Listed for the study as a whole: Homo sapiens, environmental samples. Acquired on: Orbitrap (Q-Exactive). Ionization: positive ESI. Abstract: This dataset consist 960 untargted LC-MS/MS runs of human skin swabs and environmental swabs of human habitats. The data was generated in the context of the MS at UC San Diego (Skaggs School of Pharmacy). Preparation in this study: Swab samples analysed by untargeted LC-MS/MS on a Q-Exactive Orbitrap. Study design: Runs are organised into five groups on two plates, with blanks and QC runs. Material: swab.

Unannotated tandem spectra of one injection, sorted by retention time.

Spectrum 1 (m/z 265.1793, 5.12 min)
strong (>30%): 81.070 93.070 95.086 99.081 107.086 109.101 111.081 119.086 121.101 147.080 161.132 165.091 195.101 247.173

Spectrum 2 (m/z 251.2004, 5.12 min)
strong (>30%): 81.070 93.070 95.086 97.102 107.086 109.101 119.086 121.101 133.101 135.117 147.117 215.179 217.195 251.204

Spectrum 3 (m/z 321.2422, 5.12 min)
strong (>30%): 81.070 93.070 95.086 99.081 107.086 109.101 119.086 121.101 125.096 133.101 147.117 151.112 189.164 275.200

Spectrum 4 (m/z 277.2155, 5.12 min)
strong (>30%): 79.055 81.070 93.070 95.086 105.070 107.086 109.101 119.086 121.101 133.101 135.117 147.117 149.023 149.132

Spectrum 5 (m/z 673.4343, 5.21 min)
strong (>30%): 81.070 89.060 93.070 95.086 105.070 107.086 109.102 119.086 121.101 125.096 133.103 135.080 137.132 149.096

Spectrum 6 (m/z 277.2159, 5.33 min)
strong (>30%): 79.055 81.070 93.070 95.086 105.070 107.086 109.101 119.086 121.101 133.101 135.117 149.023 149.096 235.169

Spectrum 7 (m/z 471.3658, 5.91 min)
strong (>30%): 471.366
weak (<5%): 81.071 83.087 87.093 89.060 93.071 95.087 107.087 109.103 142.941 151.098 347.323 348.354 392.373

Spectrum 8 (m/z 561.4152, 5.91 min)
strong (>30%): 195.123 391.342 436.400 437.404
medium (5-30%): 85.077 87.093 89.061 110.073 112.088 114.104 133.086 369.298 392.345 465.385

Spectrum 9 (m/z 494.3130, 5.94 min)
strong (>30%): 369.297
medium (5-30%): 370.300 413.323 414.327
weak (<5%): 89.060 133.086 369.253 371.303 449.253

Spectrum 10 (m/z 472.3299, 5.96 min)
strong (>30%): 81.071 89.060 95.087 133.087 151.098 347.315 392.375
medium (5-30%): 85.077 85.102 109.102 121.102 125.097 195.124 393.380

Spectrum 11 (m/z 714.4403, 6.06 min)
strong (>30%): 589.428 590.431
medium (5-30%): 591.435 633.454 634.458
weak (<5%): 89.060 635.461

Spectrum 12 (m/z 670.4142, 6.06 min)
strong (>30%): 545.402 546.405
medium (5-30%): 89.060 589.428 590.432 591.434
weak (<5%): 133.086 547.408

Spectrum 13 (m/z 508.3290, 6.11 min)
strong (>30%): 383.313
medium (5-30%): 384.316 427.339 428.343
weak (<5%): 89.061 133.087 385.322 463.268

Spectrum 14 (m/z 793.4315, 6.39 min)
strong (>30%): 793.434
medium (5-30%): 85.078 559.417 673.483
weak (<5%): 87.045 89.061 107.948 125.001 131.083 133.088 252.722 560.429 603.455 674.499

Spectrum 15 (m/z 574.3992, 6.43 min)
strong (>30%): 251.047 307.109 363.172 419.234 475.297
medium (5-30%): 81.071 89.061 95.087 109.103 308.118 363.129 364.175 420.238 476.298

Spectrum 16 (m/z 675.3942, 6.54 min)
strong (>30%): 226.899
medium (5-30%): 98.985 146.935 226.878
weak (<5%): 87.093

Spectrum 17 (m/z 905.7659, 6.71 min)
strong (>30%): 905.758
medium (5-30%): 81.071 85.103 95.087 239.097 601.519 602.531 603.542 605.556 606.564 623.508 624.515 748.685
weak (<5%): 704.812

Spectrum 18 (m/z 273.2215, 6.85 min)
strong (>30%): 150.105 165.010 174.011
medium (5-30%): 97.066 109.077 110.073 112.088 136.088 163.100 176.010 189.115 201.166 203.145 232.160

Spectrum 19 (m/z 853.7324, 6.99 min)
strong (>30%): 853.723
medium (5-30%): 81.071 85.102 95.087 117.092 597.496
weak (<5%): 87.045 89.061 335.091 349.028 363.855 397.445 647.120

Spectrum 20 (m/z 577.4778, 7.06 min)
strong (>30%): 577.479
medium (5-30%): 85.077 295.224
weak (<5%): 81.071 85.102 95.086 109.102 166.114 187.839 227.201 296.231 374.219

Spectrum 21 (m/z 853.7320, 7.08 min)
strong (>30%): 853.725
medium (5-30%): 81.071 85.102 95.086 109.102 117.092 597.497
weak (<5%): 89.061 175.135 334.881 345.011 551.504 573.493 775.185

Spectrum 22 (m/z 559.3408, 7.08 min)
strong (>30%): 222.965 279.027
medium (5-30%): 95.051 127.023 128.924 188.979 204.954 223.971 278.999 280.030 281.028 335.090
weak (<5%): 149.098 224.963

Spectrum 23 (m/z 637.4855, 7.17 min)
strong (>30%): 233.194 619.475 620.477
medium (5-30%): 177.129 191.109 219.104 293.157 295.173 349.223 405.303 507.025 563.418 564.424 618.114

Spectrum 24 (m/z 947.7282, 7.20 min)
strong (>30%): 879.742 880.744
medium (5-30%): 81.071 90.978 95.087 598.503 681.230 881.761
weak (<5%): 83.087 190.099 201.160 210.908 309.283 593.132

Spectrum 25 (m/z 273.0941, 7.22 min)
strong (>30%): 273.094
medium (5-30%): 112.089 150.105 165.010 174.009 176.009
weak (<5%): 95.061 97.066 109.078 110.073 124.088 163.099 167.008 230.143

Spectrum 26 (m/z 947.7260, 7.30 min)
strong (>30%): 879.742 880.746
medium (5-30%): 95.087 597.493 881.764
weak (<5%): 81.071 83.087 90.056 109.102 575.511 609.176 619.681 623.513 671.298

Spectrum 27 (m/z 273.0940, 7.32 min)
strong (>30%): 273.094
medium (5-30%): 110.073 150.104 165.011 174.011 233.080
weak (<5%): 109.077 122.073 146.999 167.008 176.009 201.166 230.143 232.072

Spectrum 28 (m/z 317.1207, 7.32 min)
strong (>30%): 317.120
medium (5-30%): 80.949 90.978
weak (<5%): 109.077 110.073 150.065 204.125

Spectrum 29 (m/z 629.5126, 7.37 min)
strong (>30%): 321.239 629.511
medium (5-30%): 322.243
weak (<5%): 130.037 214.134 331.266 452.503 607.002

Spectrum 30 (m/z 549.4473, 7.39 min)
strong (>30%): 549.449
weak (<5%): 85.102 95.087 180.920 298.353 311.238 438.103
